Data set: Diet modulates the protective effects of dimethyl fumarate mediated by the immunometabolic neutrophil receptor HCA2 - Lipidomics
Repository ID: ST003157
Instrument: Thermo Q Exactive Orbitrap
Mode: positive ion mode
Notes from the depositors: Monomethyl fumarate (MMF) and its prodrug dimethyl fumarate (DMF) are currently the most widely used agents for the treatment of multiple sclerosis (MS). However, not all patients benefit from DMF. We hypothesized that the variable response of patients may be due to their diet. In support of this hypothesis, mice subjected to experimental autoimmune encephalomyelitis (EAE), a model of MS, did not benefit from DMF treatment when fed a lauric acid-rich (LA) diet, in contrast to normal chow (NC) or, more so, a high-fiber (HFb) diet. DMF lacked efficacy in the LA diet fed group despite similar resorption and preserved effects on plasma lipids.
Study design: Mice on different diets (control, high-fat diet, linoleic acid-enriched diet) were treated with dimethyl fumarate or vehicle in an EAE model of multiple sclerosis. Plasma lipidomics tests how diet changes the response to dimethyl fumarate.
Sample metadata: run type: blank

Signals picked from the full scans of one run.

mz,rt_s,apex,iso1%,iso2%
517.462,628,2.5e5,34,9
810.282,628,6.6e4,75,53
590.516,628,3.2e4,-,-
560.502,628,2.5e4,-,-
562.483,629,1.1e5,37,-
834.600,629,4.5e4,-,-
958.757,630,2.7e4,87,-
714.250,632,3.7e4,69,66
848.273,633,1.1e5,81,62
741.614,633,1.0e5,45,-
777.549,633,2.7e4,45,-
548.505,633,2.5e4,-,-
665.584,633,2.4e4,-,-
835.603,633,2.2e4,-,-
601.423,635,3.0e5,36,11
608.525,635,2.9e5,39,9
622.516,635,1.2e5,35,-
861.468,635,1.2e5,59,24
507.405,635,7.8e4,35,-
621.521,635,7.5e4,-,-
603.544,635,6.1e4,53,24
882.561,635,5.4e4,49,-
734.573,635,5.4e4,57,-
1407.957,635,3.5e4,-,-
581.562,635,2.9e4,-,-
1508.943,635,2.7e4,-,-
580.494,635,2.2e4,-,-
800.690,638,2.3e4,-,-
569.455,639,6.2e4,-,-
547.472,640,4.5e4,43,-
788.660,642,4.5e4,-,-
499.374,642,2.8e4,-,-
766.678,644,2.3e5,46,14
546.509,644,4.1e4,-,-
621.408,644,2.2e4,-,-
677.470,645,5.0e4,-,-
699.451,645,4.0e4,-,-
850.555,645,2.5e4,-,-
473.399,646,2.1e5,35,-
490.425,646,1.2e5,34,-
